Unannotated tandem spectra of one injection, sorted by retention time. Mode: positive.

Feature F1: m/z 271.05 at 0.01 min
strong (>30%): 225.1044 239.0448 253.2439
medium (5-30%): 94.9935 163.0768 171.0932 194.7777 196.8766 212.1411 235.0475 247.7824 248.8336 251.8520 256.1300

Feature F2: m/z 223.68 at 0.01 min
strong (>30%): 149.1119 167.9899 200.1365 205.1097 206.1121 218.8068
medium (5-30%): 94.9365 97.1088 109.1493 110.9451 135.1606 179.8451 181.1112 192.9754

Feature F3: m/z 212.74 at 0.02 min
strong (>30%): 177.1479 195.1701
medium (5-30%): 95.0733 113.8801 149.1391 153.1739 156.0344 169.1058 170.1463 181.0078 184.0749 189.1796 194.0751 197.9955

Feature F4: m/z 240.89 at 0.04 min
strong (>30%): 83.9656 182.8400 184.9670 194.9667 205.0700 217.7669 223.1709 226.2227 230.2507
medium (5-30%): 143.1447 162.8480 203.1428 212.9182 215.2105

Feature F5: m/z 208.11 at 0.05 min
strong (>30%): 152.1071 166.1960 179.8611 184.9442 185.8492 190.0978
medium (5-30%): 104.9730 135.1303 136.0809 145.9479 148.0997 150.0089 151.0236 199.0371

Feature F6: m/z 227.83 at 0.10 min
strong (>30%): 135.1142 186.7908 191.0937 204.8260 210.1331
medium (5-30%): 83.0544 87.9001 107.0767 121.1041 123.1141 149.0859 152.8778 181.9913 209.2467

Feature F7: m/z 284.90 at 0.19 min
strong (>30%): 187.0293 222.9756 227.1513 239.0282 248.7189 266.9927 270.1751
medium (5-30%): 148.9747 159.0571 226.0590 231.9738 256.9758 261.8024 282.7985

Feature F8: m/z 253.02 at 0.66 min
strong (>30%): 165.1927 195.1765 197.0723 221.1241 225.1588 235.2433 238.1507
medium (5-30%): 133.0856 138.9171 173.1681 175.2002 193.1803 207.2462 211.1000

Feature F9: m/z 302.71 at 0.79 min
strong (>30%): 189.0438 266.9589 284.2383 284.8961
medium (5-30%): 114.8836 246.8037 257.2346 271.0073
weak (<5%): 185.1612 199.1511 217.0741 245.1062 248.0903 255.1694

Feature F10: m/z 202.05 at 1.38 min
strong (>30%): 114.1302 130.0365 141.9091 150.9438 156.0865 158.1264 160.0938 169.9413 178.8985 184.1099
medium (5-30%): 60.0019 72.0521 174.9214 192.9944

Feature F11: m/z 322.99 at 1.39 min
strong (>30%): 294.7307 299.7406
medium (5-30%): 277.1034 294.0832 317.0146
weak (<5%): 161.0872 187.1050 231.0416 259.1533 315.0964 315.8574

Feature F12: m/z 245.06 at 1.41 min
strong (>30%): 221.7794
medium (5-30%): 202.7799 216.9655 230.8418 238.8502
weak (<5%): 130.0638 144.8958 184.8585 186.1786 213.0680 227.1895 230.1434 233.8383 237.9112

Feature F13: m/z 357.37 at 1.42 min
strong (>30%): 254.1204
medium (5-30%): 223.1162 224.0907 225.0911 239.2217 255.0893 268.1152 286.1003 298.0606 342.0883
weak (<5%): 212.0543 242.1617 293.2822 339.1437

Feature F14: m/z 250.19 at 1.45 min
strong (>30%): 88.8797 144.0158 218.1681 226.7984
medium (5-30%): 84.9808 86.9017 119.0174 144.9009 173.0285 176.1320 204.1289 222.8908 232.1279 244.8936

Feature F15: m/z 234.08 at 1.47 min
strong (>30%): 105.0042 114.0087 174.0362 205.9505 230.7964
medium (5-30%): 132.0851 153.0950 154.0604 172.1391 188.0892 202.1908 216.1325 218.2643 230.0007

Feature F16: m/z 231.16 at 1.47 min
strong (>30%): 129.9790 166.9821 172.0264 199.1004 202.8751 212.9739 220.7526
medium (5-30%): 83.9677 84.9783 126.0218 153.9025 186.9190 189.1547 204.7865

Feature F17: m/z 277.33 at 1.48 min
strong (>30%): 244.8827 258.9947
medium (5-30%): 217.1875 218.7622 248.7778 253.7971 262.1136
weak (<5%): 184.9291 187.0963 201.1088 211.0139 248.0516 257.8467 262.8079

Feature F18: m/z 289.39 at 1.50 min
strong (>30%): 230.0964 274.0768
medium (5-30%): 186.1510 212.0471 231.0552 271.0460 275.1505
weak (<5%): 144.0585 199.0597 221.0455 241.2842 243.0950 260.9821 283.1870

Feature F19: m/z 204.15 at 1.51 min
strong (>30%): 198.7705
medium (5-30%): 84.9110 127.8943 143.9290 144.9804 158.0449 175.9041 180.8082 186.0507 191.8712
weak (<5%): 110.0739 125.9689 139.9718 162.8862

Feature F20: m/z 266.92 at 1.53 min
strong (>30%): 243.7956
medium (5-30%): 235.0386 243.0222 248.9812
weak (<5%): 180.0734 208.8145 220.2768 221.1513 222.0623 222.9740 238.9141 247.9729 251.8094 257.1518

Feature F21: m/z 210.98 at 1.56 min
strong (>30%): 80.9327 150.9664 164.9671 186.9658 193.0869 198.8223 202.0442 202.9652 208.1136
medium (5-30%): 153.8701 165.8935 174.8440 179.0147 188.0465

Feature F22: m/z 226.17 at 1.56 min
strong (>30%): 220.7960
medium (5-30%): 122.9738 165.9439 167.0134 182.0389 184.1680 208.0061 220.1124
weak (<5%): 168.1082 180.0841 202.9452 213.7991 219.2513 222.1763

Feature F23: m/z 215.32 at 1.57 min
strong (>30%): 130.1238 170.0980 210.8603
medium (5-30%): 83.9303 86.0612 116.0338 155.9750 169.0419 172.9915 174.0061 183.1165 197.1710 204.9171 209.7716

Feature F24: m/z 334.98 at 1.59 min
strong (>30%): 311.8242
medium (5-30%): 277.1689 299.0095 311.1321 316.9161
weak (<5%): 256.9311 266.1910 275.1342 289.1912 302.9996 306.7125 314.8925 316.2848 319.0911

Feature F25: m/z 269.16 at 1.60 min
strong (>30%): 136.9960 236.8908 240.8977 251.1800
medium (5-30%): 96.9086 136.0592 208.9043 209.9810 210.8503 224.9231 233.1899 242.0985
weak (<5%): 190.8944 231.8898

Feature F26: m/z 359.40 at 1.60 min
strong (>30%): 256.1392 330.2931 341.2318
medium (5-30%): 185.1826 254.1982 255.1261 291.1614 300.2219 301.2522 309.1456 326.9576 331.1440 335.7892 343.9979

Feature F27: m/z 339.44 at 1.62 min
strong (>30%): 292.9910 309.7647 310.6965 315.7114
medium (5-30%): 225.2244 272.7889 281.2186 303.0051 314.7737 317.3229 321.1526 327.1414 327.8106 333.2928

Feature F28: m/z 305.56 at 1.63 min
strong (>30%): 146.0357 174.0741 189.1258 246.2319 276.8536 286.7781 290.6832 291.7231
medium (5-30%): 114.0232 116.9486 172.1321 236.9355 275.7213 281.8431

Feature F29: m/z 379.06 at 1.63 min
strong (>30%): 347.0952 361.2890
medium (5-30%): 310.7193 319.0579 335.2640
weak (<5%): 222.0589 265.1596 266.0526 298.7459 328.9369 339.2651 343.3760 358.4318 373.3388

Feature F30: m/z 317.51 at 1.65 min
strong (>30%): 288.7668 299.1887 302.7932 303.8169 311.2478
medium (5-30%): 111.9435 228.7884 273.2853 287.9736 294.7452 298.3635 300.0612 301.0573 301.8496

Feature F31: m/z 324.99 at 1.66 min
strong (>30%): 301.8546
medium (5-30%): 278.9936 301.2471 310.7859 319.0905
weak (<5%): 188.9574 260.8487 288.9364 295.0703 307.1259 309.9268 315.7983 317.3334 318.2173

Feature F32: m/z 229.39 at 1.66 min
strong (>30%): 134.8821 142.0647 143.0903 214.8804
medium (5-30%): 116.1190 184.9544 200.9920 202.7961 205.7969 211.0339 214.2458 219.9382
weak (<5%): 151.0441 202.0965

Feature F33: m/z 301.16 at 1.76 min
strong (>30%): 282.9187
medium (5-30%): 174.8341 240.9409 255.1137 259.7606 262.8150 265.0502 271.2728 272.7665 276.9631 281.9722 284.0596 290.7384 291.8250

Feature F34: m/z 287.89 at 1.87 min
strong (>30%): 157.1710 175.0756 211.7810 228.9551 230.1159 230.8388 252.0972 264.7640 269.0485 270.0752 271.0821 272.0713 274.0598 275.2444

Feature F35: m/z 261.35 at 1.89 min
strong (>30%): 111.9641 112.9310 114.0273 202.9985
medium (5-30%): 116.9124 173.1001 175.0173 190.1314 192.8070 201.0033 202.1255 215.1968 243.1217 246.2882

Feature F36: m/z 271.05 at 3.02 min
strong (>30%): 238.9513 242.9964
medium (5-30%): 171.0424 172.9763 177.2203 191.8559 211.1821 214.1304 214.9250 225.2571 246.8128 253.2949 254.7313 262.7047

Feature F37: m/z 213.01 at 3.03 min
strong (>30%): 177.0717 195.1082
medium (5-30%): 94.8625 109.1413 135.1390 138.9739 144.1704 153.1350 153.8939 157.1683 181.0557 185.2285 200.8602 202.9151

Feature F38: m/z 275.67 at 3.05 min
strong (>30%): 200.8910 218.2040 218.8288 246.8088 257.1249 260.2878
medium (5-30%): 132.9715 159.0855 216.2206 229.1247 238.9118 247.7599 258.0800 261.0840

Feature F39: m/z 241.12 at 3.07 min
strong (>30%): 157.0105 205.0208 223.1202
medium (5-30%): 109.0538 159.1155 163.1245 177.0914 182.8333 213.2402 217.9455 225.0611 228.8284 230.1463 230.7905

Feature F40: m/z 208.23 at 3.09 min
strong (>30%): 130.8813 134.0940 152.0643 166.0761 180.0498 185.0337 190.0503 202.7619
medium (5-30%): 105.0050 122.9359 144.0660 147.9368 163.0901 199.2114

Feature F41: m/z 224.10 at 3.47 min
strong (>30%): 124.9803 147.0542 148.0564 150.0778 167.9586 196.1870 201.0959 206.1791
medium (5-30%): 122.9573 164.0018 165.0856 181.9785 207.1045 218.0825

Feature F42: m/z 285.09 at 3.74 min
strong (>30%): 223.0804 243.1061 267.0898 270.7043
medium (5-30%): 152.8425 158.9106 187.0094 196.8906 239.0831 241.2552 249.2075 252.9625 261.7690 281.8216

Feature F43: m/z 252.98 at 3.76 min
strong (>30%): 197.0913 225.0911 235.1868
medium (5-30%): 97.0889 106.9769 151.0625 155.0105 193.2193 206.8473 211.1426 221.2323 229.7757 237.8535 250.8755

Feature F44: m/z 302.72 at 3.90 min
strong (>30%): 188.9611 208.9560 266.8511 285.0155
medium (5-30%): 130.9619 206.2406 206.9530 225.2755 243.8916 245.2207 248.8760 265.9261 275.1382 284.2999

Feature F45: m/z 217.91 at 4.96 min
strong (>30%): 147.0636 161.0932 176.2237 190.0490 200.0288 208.9857
medium (5-30%): 118.9884 121.1050 133.0313 135.0868 162.1064 175.0011 208.2577 215.9682

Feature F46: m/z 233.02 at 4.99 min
strong (>30%): 215.1337 217.2229
medium (5-30%): 134.0694 135.1127 145.0193 160.9073 163.1215 174.9793 176.9167 191.1497 197.0724 204.1490 205.0992 218.1015

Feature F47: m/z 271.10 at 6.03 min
strong (>30%): 239.1104 253.0430
medium (5-30%): 211.0819 225.1061 226.2426 234.2444 235.1383 256.0006 256.9595
weak (<5%): 183.9746 191.8354 226.9493 250.8580 260.7850

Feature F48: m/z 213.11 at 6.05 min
strong (>30%): 177.1670 195.1003
medium (5-30%): 96.9930 98.9333 121.0580 135.0195 157.1094 167.2050 168.8862 171.0763 180.7857 197.9235
weak (<5%): 80.9698 95.0631

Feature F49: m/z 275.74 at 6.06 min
strong (>30%): 155.9903 161.0027 168.2201 190.9605 216.9064 217.9792 233.0033 238.2158 245.0219 246.9642 248.0771 273.0492
medium (5-30%): 149.9219 163.0722

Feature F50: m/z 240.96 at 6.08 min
strong (>30%): 185.1919 199.1681 205.0981 213.2053 222.9402 228.9026
medium (5-30%): 108.8647 127.1674 173.1170 203.0778 209.0405 220.9749 223.7627 226.1170

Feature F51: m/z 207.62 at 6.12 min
strong (>30%): 104.9898 133.0367 147.1095 150.9598 179.0408 184.8182 189.1860
medium (5-30%): 81.0744 96.9706 108.9111 137.0535 144.9446 180.1961 190.1418

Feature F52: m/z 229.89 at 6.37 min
strong (>30%): 170.1143 202.1011 212.1874
medium (5-30%): 108.1198 131.0797 169.1485 173.1661 184.2154 187.1099 188.0164 191.8452 198.1373 206.0828 206.9109

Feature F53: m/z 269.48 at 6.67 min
strong (>30%): 237.1803 241.2960 251.0608
medium (5-30%): 109.0388 149.0543 155.1222 177.0644 205.2168 209.0772 215.1306 219.1355 223.1780 233.1592 247.1315

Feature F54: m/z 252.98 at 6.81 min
strong (>30%): 197.1434 235.0678
medium (5-30%): 123.1290 133.0364 143.1197 179.1550 192.7896 195.0782 207.1414 209.0663 211.0288 211.8039 220.8954 229.7367

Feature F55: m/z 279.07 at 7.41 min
strong (>30%): 204.9275
medium (5-30%): 149.0327 204.2574 261.0275
weak (<5%): 160.9612 166.7952 203.0388 219.0723 222.0466 223.1152 232.9778 242.8948 250.1752 255.8833

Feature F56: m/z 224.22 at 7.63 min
strong (>30%): 117.0306 168.0506 196.1462 200.7989 206.1722
medium (5-30%): 146.0165 149.1223 151.9390 153.9681 166.2173 177.9580 187.9132 189.0337 211.8404

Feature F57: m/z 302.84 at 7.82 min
strong (>30%): 209.0023 267.0105 285.0032
medium (5-30%): 172.9059 189.0066 206.9229 215.2490 226.1216 257.2094 270.9738 275.2283 284.0328 285.8714 300.9937

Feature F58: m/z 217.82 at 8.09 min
strong (>30%): 119.0120 147.1034 161.1316 175.1359 176.1888 199.8238
medium (5-30%): 105.0148 121.0904 133.1323 135.0865 162.2014 189.1315 190.2208 216.2165

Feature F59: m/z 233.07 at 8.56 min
strong (>30%): 217.1294
medium (5-30%): 130.9684 162.9869 176.9930 188.9568 191.0005 197.2350 205.1007 215.0930 218.1337
weak (<5%): 84.9785 93.1308 175.1234 199.2204

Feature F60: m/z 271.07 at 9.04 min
strong (>30%): 238.9168 253.2243
medium (5-30%): 130.1711 148.8307 156.9272 158.8014 161.1665 162.9945 194.8322 214.7710 225.0513 229.2589 242.2800 256.0440

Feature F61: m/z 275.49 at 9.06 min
strong (>30%): 200.8548 239.1106 247.1494 256.8963
medium (5-30%): 106.9012 162.8385 188.1098 217.1578 219.9638 230.0436 232.2832 243.1636 257.9964 260.1856

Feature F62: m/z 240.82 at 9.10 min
strong (>30%): 204.8630 223.1492
medium (5-30%): 100.0586 108.9985 146.9357 157.0655 177.1396 185.0082 210.9891 218.2199 227.2204 229.0688 230.7965 238.9883

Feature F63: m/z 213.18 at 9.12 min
strong (>30%): 177.1524 194.9761
medium (5-30%): 85.0316 95.0848 97.0226 107.0065 151.0616 153.0493 157.1404 171.0552 185.0555 196.0471 201.9382 210.0834

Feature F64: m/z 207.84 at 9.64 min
strong (>30%): 104.9877 136.8876 147.9202 148.9131 151.1256 152.0508 162.1543 176.1529 180.0578 185.0524 189.1291 189.7923
medium (5-30%): 123.1475 143.0380

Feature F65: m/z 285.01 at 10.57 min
strong (>30%): 223.0511 267.0080 271.0669
medium (5-30%): 158.9252 186.8926 197.2195 217.1530 243.2760 249.0813 251.1983 251.9037 253.1903 257.1266 270.2621

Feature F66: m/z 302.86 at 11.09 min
strong (>30%): 209.0072 267.0448 284.1248 285.0632
medium (5-30%): 189.0400 203.1761 228.2036 232.9691 243.8300 246.1916 256.3099 257.2069 264.9254 283.2401

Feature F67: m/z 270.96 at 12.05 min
strong (>30%): 243.0719 253.0768
medium (5-30%): 88.0268 158.9677 168.9270 171.0156 211.0858 212.0516 225.2173 229.9377 233.0109 238.9208 255.9700 266.7077

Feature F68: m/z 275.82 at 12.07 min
strong (>30%): 162.9285 197.1501 212.1423 218.8234 220.0648 257.2149 260.7930
medium (5-30%): 100.0627 111.9302 131.0261 216.2553 217.1866 221.0195 253.0585

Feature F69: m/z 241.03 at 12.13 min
strong (>30%): 200.7707 209.2003 216.9570 217.9522 223.1020 224.0608 239.0919
medium (5-30%): 92.8673 111.0563 134.9394 171.1744 181.0847 199.1156 205.2479

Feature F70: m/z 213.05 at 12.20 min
strong (>30%): 177.1168 195.0691
medium (5-30%): 95.0843 96.9897 109.1207 121.1162 129.0915 135.0199 138.9604 152.9633 156.9679 171.0845 185.2053 198.0827

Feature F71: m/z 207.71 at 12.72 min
strong (>30%): 81.0693 95.1043 133.0510 149.1570 165.8387 180.1514 189.0977 190.1128 193.0925
medium (5-30%): 82.9996 104.9906 125.0549 163.8692 186.8765

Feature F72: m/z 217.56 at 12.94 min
strong (>30%): 105.0346 108.9800 121.0463 132.9779 161.0768 174.9661 189.0519 200.0422
medium (5-30%): 80.9730 119.0364 135.1042 162.0290 176.1389 215.0018

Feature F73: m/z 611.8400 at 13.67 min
strong (>30%): 287.0003 308.9758 357.2993 474.9214 475.7398 493.3923 540.0081 547.1184 567.5931
medium (5-30%): 270.0311 466.5036 494.3015 495.0418 496.7414

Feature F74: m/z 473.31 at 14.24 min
strong (>30%): 246.2034 360.2884
medium (5-30%): 146.0116 336.8155 427.3134 455.2552
weak (<5%): 302.9360 328.0948 342.0088 356.7355 397.3456 413.1210 415.0157 441.4321

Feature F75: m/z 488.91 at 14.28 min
strong (>30%): 462.0760 468.0107
medium (5-30%): 216.1820 234.2290 277.9927 352.9564 414.2841 439.4873 476.6877
weak (<5%): 246.0309 291.2071 431.1892 470.3777 473.9726

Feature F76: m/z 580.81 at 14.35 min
strong (>30%): 516.3402 549.4879
medium (5-30%): 310.6874 332.3806 381.4371 444.8581 453.3930 510.9880 521.1368 536.8678 537.8005 540.5020 544.8900 567.7886

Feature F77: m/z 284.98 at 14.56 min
strong (>30%): 88.0192 102.1159 158.8450 223.0910 229.0402 257.1141 267.1772
medium (5-30%): 203.0140 214.9349 227.0940 243.0567 270.2400 271.0163 276.2592

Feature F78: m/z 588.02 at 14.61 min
strong (>30%): 523.2075 530.1417 556.0310
medium (5-30%): 523.9557
weak (<5%): 443.1338 451.7198 519.8339 524.7239 525.7634 532.3256 545.3554 558.8761 569.5481 578.9966

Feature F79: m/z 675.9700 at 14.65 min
strong (>30%): 534.4119 657.3232
medium (5-30%): 535.5968 538.9406 540.5214 555.5522 584.0629 595.4679 602.2917 611.1130 625.5020 631.5189 658.3467 667.9449

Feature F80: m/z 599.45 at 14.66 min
strong (>30%): 534.3094 534.9826
medium (5-30%): 453.7534
weak (<5%): 444.8979 460.8969 512.4413 520.3552 520.9703 525.5171 536.1771 539.1142 541.2906 541.9902 590.8730

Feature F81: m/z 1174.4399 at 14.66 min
strong (>30%): 1045.3999
medium (5-30%): 866.3168 884.3905 1059.5864
weak (<5%): 555.3242 795.3535 813.2188 848.4633 880.3942 898.4059 1027.3719 1028.4395 1156.2847 1157.2307

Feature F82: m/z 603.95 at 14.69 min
strong (>30%): 530.5870 539.1870
medium (5-30%): 516.9270 523.4557 531.4539 545.2042 573.0107 593.7043
weak (<5%): 265.1437 362.0521 486.1882 497.9307 540.1136 546.1066

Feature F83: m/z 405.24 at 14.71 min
strong (>30%): 272.1098 390.7005 399.0504
medium (5-30%): 271.3223 272.8146 279.9218 298.7285 299.3748 311.7631 393.2743 399.8329
weak (<5%): 250.2776 321.2938 369.3100

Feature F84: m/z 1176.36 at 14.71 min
strong (>30%): 1045.7396 1046.4800
medium (5-30%): 866.5514 867.3776 884.5339 885.3728 1047.5466
weak (<5%): 796.4053 814.3681 1028.4004 1029.4563 1060.3906 1157.3862 1158.3915

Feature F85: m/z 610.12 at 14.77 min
strong (>30%): 355.1017 483.1915 546.1948 587.4524 599.9281
medium (5-30%): 315.1124 474.6587 489.9213 505.2702 506.1644 514.7910 588.3676 590.9913 601.9277

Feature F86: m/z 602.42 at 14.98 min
strong (>30%): 584.2882
medium (5-30%): 376.3863 422.2953 466.3233 466.9263 517.1052 535.2338 538.0184 538.6307 548.1426 566.9763 580.9260 585.7168 592.6053

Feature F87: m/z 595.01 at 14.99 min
strong (>30%): 530.2208
medium (5-30%): 458.8716 524.9973 528.4208 537.2397 585.3335
weak (<5%): 191.9485 455.3002 464.7974 495.5972 549.2090 564.0526 576.4664 592.6960

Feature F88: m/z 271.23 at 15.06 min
strong (>30%): 239.1483 253.1725
medium (5-30%): 99.0859 140.9986 155.9894 211.0515 217.1231 224.9422 229.0352 235.0930 247.7651 256.0492
weak (<5%): 201.8545 262.1927

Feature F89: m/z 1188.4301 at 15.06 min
strong (>30%): 880.3396 1059.3384
medium (5-30%): 898.4656 1041.4769
weak (<5%): 777.7755 795.4749 813.4224 862.2137 863.3243 897.7473 1042.4340 1170.3813 1171.5264

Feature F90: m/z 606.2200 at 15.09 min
strong (>30%): 541.5688
medium (5-30%): 460.9839
weak (<5%): 519.5215 527.3698 528.2058 532.6238 543.3783 544.3439 575.1260 584.1114 585.0039 597.0537 597.9979

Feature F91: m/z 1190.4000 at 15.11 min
strong (>30%): 1060.4148
medium (5-30%): 880.6698 881.4313 898.5071 899.3914 1059.5134 1061.4641
weak (<5%): 810.3806 828.3417 882.4005 1042.4729 1043.4448 1171.3512 1172.4115

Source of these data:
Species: Okeania lorea
Acquired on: LTQ Advantage Max spectrometer
Study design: Cyanobacterial samples identified as Okeania lorea were analysed by LC-MS/MS for GNPS molecular networking.
Sample: method: LTQ Advantage Max
Project: Cyanobacteria, Okeania lorea
